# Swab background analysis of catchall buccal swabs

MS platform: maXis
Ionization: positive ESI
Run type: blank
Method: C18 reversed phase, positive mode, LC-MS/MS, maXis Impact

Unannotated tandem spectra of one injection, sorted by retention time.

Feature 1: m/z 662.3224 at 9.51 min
103.0756 11
124.0847 3
129.0715 2
147.0470 2
147.1017 5
149.0447 5
151.0832 3
167.0542 4
237.0841 2
299.0591 2
355.0661 2
359.0278 2
433.2419 2
662.3224 100

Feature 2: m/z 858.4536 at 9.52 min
103.0760 100
104.0809 37
147.0479 21
147.1013 87
149.0448 23
177.0380 13
281.0501 29
299.0627 35
300.0600 17
325.0740 14
363.1980 14
389.2071 14
856.4503 42
858.4563 29

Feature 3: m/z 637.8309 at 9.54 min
101.0702 33
103.0755 100
147.0471 20
147.0625 16
147.1015 40
149.0440 26
189.0932 19
225.0437 27
237.0795 21
239.0908 16
299.0595 16
355.0704 21
389.2141 16
599.2162 15

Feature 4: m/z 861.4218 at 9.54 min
103.0757 8
147.1021 4
149.0472 2
151.0830 2
167.0581 2
173.0974 3
282.0525 2
283.0505 2
299.0635 2
451.2521 2
858.4573 5
858.9543 3
859.4594 4
861.4170 100

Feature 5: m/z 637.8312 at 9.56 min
103.0752 100
104.0788 16
147.0512 14
147.1009 31
149.0455 35
167.0560 15
237.0802 18
239.0942 17
285.0068 14
299.0596 21
355.0705 21
389.2151 15
583.2805 15
627.3007 13

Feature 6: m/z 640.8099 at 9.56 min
103.0756 11
147.0656 3
147.1030 4
149.0453 4
151.0841 3
239.0955 4
299.0610 2
345.1831 2
356.0689 2
389.2157 2
451.2495 3
597.2283 2
627.3073 2
640.8093 100

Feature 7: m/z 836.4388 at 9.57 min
103.0756 100
117.0905 10
147.0476 14
147.1020 30
151.0838 15
163.0620 10
173.0955 10
237.0790 17
363.1942 10
407.2229 11
539.2992 12
833.3583 15
834.3630 19
836.4406 28

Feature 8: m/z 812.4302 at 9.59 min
103.0756 100
115.0741 14
147.1015 53
149.0442 27
159.1013 18
191.0735 16
225.0413 14
237.0788 18
251.1113 13
281.0506 18
299.0612 30
300.0644 17
369.1227 24
812.4265 48

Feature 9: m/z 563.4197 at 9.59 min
123.0805 31
149.0709 18
175.0509 12
231.1121 6
245.1289 9
259.1454 6
273.1598 5
287.1736 6
301.1923 9
385.2847 100
386.2866 21
387.2910 7
507.3564 29
508.3578 9

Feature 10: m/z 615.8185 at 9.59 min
103.0752 100
147.0641 20
147.1010 26
149.0440 33
167.0561 23
189.0949 17
221.0837 28
225.0433 19
237.0770 17
239.0955 36
285.0110 22
299.0590 20
355.0702 21
359.2013 17

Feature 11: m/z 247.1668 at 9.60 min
87.0429 5
87.0580 4
101.0593 6
107.0611 8
124.0866 100
125.0904 18
126.0795 4
130.0936 7
148.0858 41
165.0681 4
165.1147 10
171.2086 4
189.1098 6
232.1134 4

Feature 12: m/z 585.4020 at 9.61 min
89.0618 1
98.0987 1
103.0734 1
123.0797 1
124.0868 1
147.0433 1
173.1025 1
219.1738 1
227.0308 1
271.1411 1
305.1873 1
363.1921 1
407.2715 1
585.4017 100

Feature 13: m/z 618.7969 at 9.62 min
103.0757 8
147.1003 5
149.0455 9
331.9537 4
393.9689 9
413.9758 6
415.9713 6
455.9864 7
457.9777 5
475.9907 12
477.9889 16
540.0052 41
558.0145 13
618.7958 100

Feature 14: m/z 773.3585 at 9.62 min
103.0749 5
133.0847 1
147.0483 1
147.1021 3
149.0484 1
189.0929 1
192.0818 1
301.0616 2
312.0938 1
313.0924 1
770.4062 2
770.9567 1
771.4030 2
773.3592 100

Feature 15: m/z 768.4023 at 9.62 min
103.0755 100
147.0472 25
147.0653 11
147.1017 51
149.0443 25
167.0558 13
191.0747 10
237.0807 18
281.0497 18
299.0611 35
300.0617 10
311.0997 12
369.1219 11
768.4030 46

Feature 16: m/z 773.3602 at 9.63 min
103.0759 7
117.0887 1
133.0866 2
147.0510 1
147.1030 4
149.0444 2
167.0560 1
250.0813 1
301.0666 2
769.3801 1
770.4028 1
770.9555 1
771.4007 1
773.3603 100

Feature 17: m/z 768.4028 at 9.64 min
103.0751 100
147.0474 26
147.0660 15
147.1030 47
149.0453 22
159.1015 14
167.0560 12
207.0891 16
225.0409 15
237.0789 30
281.0516 15
299.0615 25
369.1216 20
768.4021 33

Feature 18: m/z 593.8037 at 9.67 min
103.0757 100
123.0797 51
124.0840 18
147.1026 18
149.0438 43
149.0702 27
167.0557 26
237.0778 19
239.0955 28
315.1774 33
355.0704 18
412.3031 37
413.3041 24
534.3790 26

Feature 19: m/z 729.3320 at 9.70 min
103.0759 8
147.0478 2
147.1018 2
149.0681 2
177.1091 2
184.0754 2
191.0707 2
231.1196 2
240.0801 2
281.1036 2
726.4300 4
726.9253 4
727.4354 2
729.3312 100

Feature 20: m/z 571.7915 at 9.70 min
103.0763 100
145.0678 32
147.0638 31
147.1006 51
149.0450 86
167.0561 56
221.0817 32
225.0422 33
239.0966 69
319.1736 41
355.0688 41
373.2800 39
523.2137 34
553.2914 36

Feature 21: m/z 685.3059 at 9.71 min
103.0752 1
147.1025 1
195.0514 1
301.0586 1
685.3062 100

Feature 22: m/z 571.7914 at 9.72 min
103.0749 100
147.0627 31
147.1019 35
149.0452 79
149.0705 36
177.0370 27
231.1261 23
239.0939 76
275.1464 24
299.0605 30
319.1691 42
374.2903 25
553.2821 24
555.1896 24

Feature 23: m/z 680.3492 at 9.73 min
103.0756 100
147.1012 84
149.0432 44
163.0624 24
167.0553 29
191.1285 19
207.0866 43
237.0790 61
281.0504 22
299.0637 59
311.0966 44
407.2212 20
677.3655 22
677.4971 22

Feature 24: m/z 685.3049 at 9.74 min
129.0682 2
147.0456 3
151.0488 3
168.0563 2
177.0455 3
206.0889 2
223.0645 2
279.1435 2
429.0852 2
515.0772 2
682.3948 3
682.9100 3
683.4160 3
685.3047 100

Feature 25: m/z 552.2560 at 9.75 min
103.0746 13
123.0806 4
149.0441 9
221.0839 4
239.0970 5
271.1508 90
272.1556 10
275.1471 5
280.2576 5
373.2815 13
495.3477 6
523.2113 4
550.6248 4
552.2546 100

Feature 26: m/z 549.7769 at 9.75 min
103.0749 57
147.1023 21
149.0443 24
167.0555 23
221.0828 13
225.0451 12
239.0928 22
271.1518 100
275.1450 13
299.0639 12
319.1725 14
373.2843 43
523.2131 13
539.2475 13

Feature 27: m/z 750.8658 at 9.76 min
103.0750 10
121.0646 4
133.0845 4
147.1016 4
149.0425 4
219.0730 4
231.1198 3
237.0782 5
319.1742 4
385.2760 5
407.2244 3
748.4388 12
748.9412 11
750.8625 100

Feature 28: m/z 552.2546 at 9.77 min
103.0743 9
147.0993 6
149.0442 8
149.0754 10
167.0550 5
239.0906 5
271.1508 34
275.1467 5
280.2661 5
373.2852 14
374.2876 7
495.3611 6
550.6222 5
552.2557 100

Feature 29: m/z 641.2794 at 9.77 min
101.0716 1
104.0808 1
149.0468 2
181.0760 1
234.1073 1
237.0771 1
239.0763 1
281.1100 1
303.1012 1
469.3700 1
638.4356 2
639.3598 1
639.4246 2
641.2792 100

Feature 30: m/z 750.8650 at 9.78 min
101.0646 4
103.0757 19
124.0837 3
129.0704 5
147.1030 8
219.0769 5
251.1109 4
345.1843 4
363.1999 5
385.2725 3
703.3221 4
748.4472 17
748.9413 13
750.8634 100

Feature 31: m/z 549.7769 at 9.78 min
103.0751 70
123.0813 80
145.0664 54
146.0883 53
147.0639 81
147.1000 69
149.0442 100
167.0524 54
210.1059 54
271.1528 65
275.1439 93
319.1720 55
373.2834 94
547.3448 51

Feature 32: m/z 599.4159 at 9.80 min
95.0875 2
172.0991 2
173.1152 1
315.1770 2
359.2676 2
363.2066 1
381.2527 2
402.7191 2
596.7839 2
597.2517 3
597.3483 2
597.4759 2
597.5443 2
599.4150 100

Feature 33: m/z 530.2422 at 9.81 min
103.0741 18
137.0994 6
149.0493 10
150.0217 6
163.0583 6
167.0563 6
193.0625 6
231.1235 8
263.2041 6
410.3152 6
523.2042 6
527.4183 23
528.4338 12
530.2416 100

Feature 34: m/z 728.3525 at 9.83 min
103.0751 18
219.0835 5
225.0446 5
235.1510 5
237.0772 6
301.1589 5
309.2843 5
345.1915 5
363.1917 6
408.2277 5
539.2366 5
597.3118 4
726.4261 36
728.3497 100

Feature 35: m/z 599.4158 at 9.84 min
151.0902 3
202.1518 2
231.1174 3
238.1675 2
331.1601 3
332.8373 2
371.9659 2
384.3528 2
403.2898 2
509.0931 2
597.2524 10
597.4354 9
597.4987 2
599.4158 100

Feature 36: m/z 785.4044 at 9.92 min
103.0755 100
117.0915 26
147.1017 60
151.0844 57
173.0962 23
191.1294 25
237.0761 24
239.0935 27
249.0860 30
355.0716 27
782.0420 30
782.7151 31
783.0484 25
785.4114 31

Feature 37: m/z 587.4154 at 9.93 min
123.0839 1
389.3029 1
413.3140 2
535.3884 1
558.0156 1
585.5005 1
587.4158 100

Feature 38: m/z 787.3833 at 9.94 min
103.0754 14
129.0686 9
147.0478 6
147.1020 15
151.0863 15
173.0980 15
191.1271 7
195.1105 8
217.1236 7
239.0932 6
359.0240 9
451.2588 8
785.3916 7
787.3806 100

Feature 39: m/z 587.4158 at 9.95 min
123.0811 1
149.0721 1
247.1745 1
265.1923 1
310.3059 1
389.3030 1
410.2888 1
413.3117 2
511.3661 1
535.3890 1
541.4724 1
558.0160 1
585.5157 1
587.4159 100

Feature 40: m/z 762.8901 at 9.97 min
103.0746 100
147.0494 36
147.1023 61
149.0435 41
151.0855 67
173.0962 30
221.0829 29
239.0932 22
299.0616 22
451.2484 24
477.2681 31
495.2765 25
539.3057 25
759.3826 25

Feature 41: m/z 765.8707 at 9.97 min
103.0747 24
104.0776 5
147.0490 5
147.1006 13
148.1059 5
151.0838 9
173.1005 11
195.1087 4
225.0429 8
237.0777 8
359.0226 4
363.1938 5
701.3145 6
765.8704 100

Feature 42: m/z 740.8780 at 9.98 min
103.0758 100
147.0476 34
147.1024 43
149.0434 19
151.0848 33
191.1294 14
239.0937 14
355.0680 15
389.2158 15
495.2686 13
738.0264 29
738.3598 23
738.6969 22
739.0281 23

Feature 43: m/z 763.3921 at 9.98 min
103.0752 100
129.0703 24
133.0867 15
147.0471 22
147.1008 46
151.0860 19
173.0969 24
191.1281 14
195.1112 18
225.0430 28
237.0851 16
355.0696 16
539.2998 15
761.4925 14

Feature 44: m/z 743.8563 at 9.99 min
103.0760 17
124.0825 3
147.0484 3
147.1005 9
149.0476 3
151.0838 7
173.1004 6
210.1071 4
221.0835 4
247.2035 3
249.0843 4
299.0606 3
741.8752 3
743.8550 100

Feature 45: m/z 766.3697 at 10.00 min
102.0684 6
103.0756 14
147.0518 6
147.1008 7
151.0840 7
167.0563 9
173.0983 10
191.1228 8
299.0649 8
319.1703 6
355.0658 7
495.2780 8
763.9034 6
766.3707 100

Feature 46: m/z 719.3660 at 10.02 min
103.0751 100
129.0717 20
147.0471 22
147.1022 44
149.0448 28
151.0869 18
167.0552 17
173.0956 18
191.1246 17
221.0844 23
225.0427 19
239.0942 22
319.1742 17
407.2253 20

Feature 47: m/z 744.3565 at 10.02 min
103.0750 22
129.0699 5
147.0497 4
147.1008 9
149.0452 4
151.0848 8
173.0984 11
191.0783 3
225.0436 6
360.0196 3
407.2259 7
715.3294 4
742.7042 4
744.3580 100

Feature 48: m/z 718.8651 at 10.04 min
103.0756 100
147.0470 33
147.1018 47
149.0453 28
151.0835 24
167.0571 33
173.0963 19
207.0284 18
221.0849 27
225.0427 33
239.0936 26
264.2681 23
359.0251 18
433.2382 17

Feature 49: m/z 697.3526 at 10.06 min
103.0759 100
147.0477 24
147.0664 17
147.1017 57
149.0453 26
151.0849 21
167.0545 16
173.1014 17
191.1304 16
225.0436 29
237.0797 24
239.0951 28
355.0709 16
694.6708 20

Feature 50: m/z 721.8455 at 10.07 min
103.0746 16
147.1017 6
149.0446 4
151.0853 3
173.0981 3
207.0368 3
221.0863 6
235.1510 3
237.0797 3
239.0953 4
299.0614 3
451.2468 3
521.2847 3
721.8442 100

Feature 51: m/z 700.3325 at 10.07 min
103.0756 17
147.0675 3
149.0438 3
151.0857 4
221.0819 6
299.0620 4
345.1865 3
413.3138 5
451.2440 3
535.3856 3
644.2393 3
673.2356 3
698.8258 4
700.3305 100

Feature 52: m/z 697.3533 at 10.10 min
103.0750 100
104.0793 19
133.0847 15
147.1024 46
149.0441 29
151.0859 24
173.0969 17
221.0829 18
225.0414 17
239.0950 22
389.2189 14
433.2373 14
435.2336 13
671.3214 17

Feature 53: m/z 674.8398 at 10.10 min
103.0754 100
147.0509 19
147.0629 19
147.1026 42
149.0448 52
221.0830 29
225.0435 43
237.0785 18
239.0948 34
359.0289 27
363.1981 18
389.2168 26
599.2245 20
643.2449 21

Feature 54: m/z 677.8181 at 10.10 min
103.0752 9
147.0630 2
147.1011 5
148.1064 2
149.0443 4
151.0842 2
167.0560 3
221.0822 6
237.0735 3
239.0947 4
299.0625 3
389.2233 2
674.2433 2
677.8190 100

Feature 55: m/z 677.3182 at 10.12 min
103.0756 9
104.0811 2
147.1017 3
149.0461 4
151.0835 2
167.0534 4
221.0829 6
225.0398 3
237.0779 3
239.0931 5
389.2154 3
407.2239 3
643.2393 3
677.3177 100

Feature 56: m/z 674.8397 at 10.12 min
103.0750 100
147.0482 34
147.0635 27
147.1022 44
149.0452 35
167.0578 27
207.0297 27
221.0850 38
225.0423 33
239.0930 32
281.0520 28
299.0628 32
345.1911 24
355.0711 25

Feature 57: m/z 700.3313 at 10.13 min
103.0758 11
147.0660 7
147.1020 11
149.0477 5
151.0845 5
160.0918 6
173.0988 6
217.1274 5
221.0851 12
239.0913 9
281.0514 8
451.2412 6
698.3431 7
700.3310 100

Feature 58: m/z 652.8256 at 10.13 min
103.0752 100
145.0700 17
147.0634 17
147.1023 37
149.0463 27
167.0560 24
207.0895 19
221.0837 36
225.0409 23
239.0930 47
246.1259 19
359.0258 22
429.0921 17
435.2365 18

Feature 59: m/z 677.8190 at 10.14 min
101.0703 3
103.0743 12
147.0649 3
147.1032 3
149.0459 6
150.0464 2
199.0939 4
207.0896 2
221.0851 3
225.0416 4
239.0947 6
240.0926 3
627.3098 2
677.8195 100

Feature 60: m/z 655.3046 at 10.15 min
103.0751 12
147.0665 4
147.1023 5
149.0448 7
167.0528 2
208.0367 2
221.0838 3
225.0396 4
237.0789 4
239.0954 4
240.0960 3
345.1931 3
389.2147 4
655.3036 100
